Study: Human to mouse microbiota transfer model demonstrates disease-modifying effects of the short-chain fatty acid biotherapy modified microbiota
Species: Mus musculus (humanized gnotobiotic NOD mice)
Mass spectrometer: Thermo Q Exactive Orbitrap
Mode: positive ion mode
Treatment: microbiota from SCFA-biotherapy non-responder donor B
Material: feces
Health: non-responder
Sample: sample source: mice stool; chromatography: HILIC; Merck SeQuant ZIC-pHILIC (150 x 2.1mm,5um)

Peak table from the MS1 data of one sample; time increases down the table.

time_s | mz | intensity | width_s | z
1278 | 136.0972 | 1.2e6 | 18 | -
1279 | 418.1902 | 2.3e6 | 15 | -
1279 | 465.2092 | 2.0e6 | 23 | -
1279 | 275.1509 | 1.8e6 | 19 | -
1279 | 208.1185 | 1.6e6 | 29 | -
1279 | 480.2311 | 1.3e6 | 10 | -
1280 | 416.1546 | 3.7e6 | 19 | 1
1280 | 429.1873 | 1.7e6 | 24 | -
1281 | 146.1655 | 4.2e6 | 185 | -
1281 | 442.1995 | 3.1e6 | 11 | 1
1281 | 357.1655 | 2.3e6 | 26 | -
1282 | 260.1972 | 4.2e6 | 12 | 1
1282 | 141.1138 | 1.6e6 | 76 | -
1284 | 333.2076 | 1.1e6 | 10 | -
1285 | 331.1499 | 4.7e6 | 22 | 1
1285 | 327.2031 | 2.4e6 | 18 | -
1285 | 360.1786 | 2.1e6 | 8 | -
1285 | 301.1658 | 1.1e6 | 10 | -
1286 | 116.0708 | 5.3e6 | 15 | 1
1286 | 381.1873 | 5.3e6 | 24 | -
1286 | 437.1401 | 3.9e6 | 16 | 1
1286 | 407.2030 | 2.2e6 | 16 | -
1286 | 359.1622 | 1.6e6 | 19 | -
1286 | 467.1507 | 1.3e6 | 17 | -
1287 | 259.1407 | 2.3e6 | 18 | -
1287 | 115.0868 | 1.8e6 | 13 | -
1287 | 256.1381 | 1.3e6 | 31 | -
1288 | 132.1022 | 1.4e6 | 22 | -
1290 | 289.1518 | 6.0e6 | 17 | 1
1290 | 182.1028 | 4.8e6 | 43 | -
1290 | 236.1762 | 3.2e6 | 22 | 1
1290 | 341.1348 | 1.1e6 | 12 | -
1290 | 389.1926 | 3.9e6 | 17 | -
1290 | 415.1716 | 3.4e6 | 26 | -
1290 | 195.1134 | 3.0e6 | 33 | -
1290 | 390.1882 | 2.4e6 | 14 | -
1290 | 287.2445 | 1.9e6 | 83 | -
1290 | 361.1675 | 1.7e6 | 34 | -
1290 | 330.1546 | 1.6e6 | 19 | -
1290 | 421.1823 | 1.4e6 | 32 | -
1290 | 315.6534 | 1.3e6 | 12 | -
1290 | 141.0512 | 1.3e6 | 393 | -
1291 | 97.9914 | 4.9e6 | 86 | -
1291 | 282.1563 | 1.1e6 | 16 | -
1292 | 318.1775 | 2.1e6 | 17 | -
1292 | 363.1529 | 1.6e6 | 17 | -
1292 | 303.1842 | 1.6e6 | 13 | -
1293 | 302.1435 | 2.6e6 | 24 | -
1294 | 276.1560 | 3.8e6 | 57 | -
1294 | 419.2149 | 1.7e6 | 16 | 1
1294 | 341.1442 | 1.5e6 | 10 | -
1295 | 408.1313 | 1.9e6 | 15 | 1
1295 | 177.1238 | 1.4e6 | 14 | -
1295 | 264.1445 | 1.3e6 | 41 | -
1295 | 307.1489 | 1.2e6 | 7 | -
1296 | 238.1356 | 3.2e6 | 12 | -
1296 | 311.1413 | 2.3e6 | 13 | -
1296 | 192.6163 | 1.3e6 | 13 | -
1296 | 328.1555 | 1.1e6 | 13 | -
1297 | 329.1519 | 5.2e6 | 14 | -
1297 | 164.1285 | 4.0e6 | 18 | -
1297 | 393.1875 | 2.6e6 | 18 | 1
1297 | 303.1266 | 1.9e6 | 9 | -
1297 | 144.0658 | 1.2e6 | 32 | -
1297 | 314.6537 | 1.2e6 | 11 | -
1298 | 343.1986 | 3.6e6 | 16 | 1
1298 | 448.2085 | 3.1e6 | 37 | -
1298 | 279.1452 | 2.6e6 | 19 | -
1298 | 406.1331 | 2.5e6 | 14 | -
1298 | 211.1446 | 2.4e6 | 19 | -
1298 | 286.1397 | 1.9e6 | 17 | -
1298 | 186.1242 | 1.8e6 | 14 | -
1298 | 156.1499 | 1.7e6 | 162 | -
1298 | 167.1184 | 1.4e6 | 19 | -
1298 | 125.0381 | 1.2e6 | 253 | -
1299 | 325.1398 | 1.2e6 | 34 | -
1301 | 423.1979 | 3.4e6 | 13 | -
1301 | 252.1345 | 2.0e6 | 13 | -
1302 | 481.2036 | 1.9e6 | 25 | 1
1303 | 130.0865 | 2.5e6 | 16 | 1
1303 | 126.0552 | 1.2e6 | 37 | -
1304 | 256.1284 | 4.6e6 | 15 | 1
1304 | 254.1501 | 1.9e6 | 14 | -
1304 | 144.1022 | 1.2e6 | 13 | -
1306 | 354.1817 | 2.0e6 | 54 | -
1307 | 181.1340 | 3.5e6 | 22 | 1
1307 | 260.1496 | 3.3e6 | 35 | 1
1307 | 332.1709 | 1.1e6 | 42 | -
1308 | 117.1024 | 2.3e6 | 20 | -
1308 | 152.0921 | 2.0e6 | 20 | -
1308 | 270.1338 | 1.5e6 | 22 | -
1311 | 97.9914 | 4.8e6 | 8 | -
1311 | 139.0182 | 3.6e6 | 489 | -
1311 | 194.1030 | 2.7e6 | 27 | -
1311 | 214.1081 | 2.0e6 | 21 | 1
1311 | 216.1348 | 1.4e6 | 20 | -
1311 | 260.1712 | 1.2e6 | 15 | -
1313 | 333.0920 | 1.8e6 | 25 | -
1314 | 453.1350 | 2.1e6 | 20 | 1
1314 | 135.0919 | 1.8e6 | 40 | -
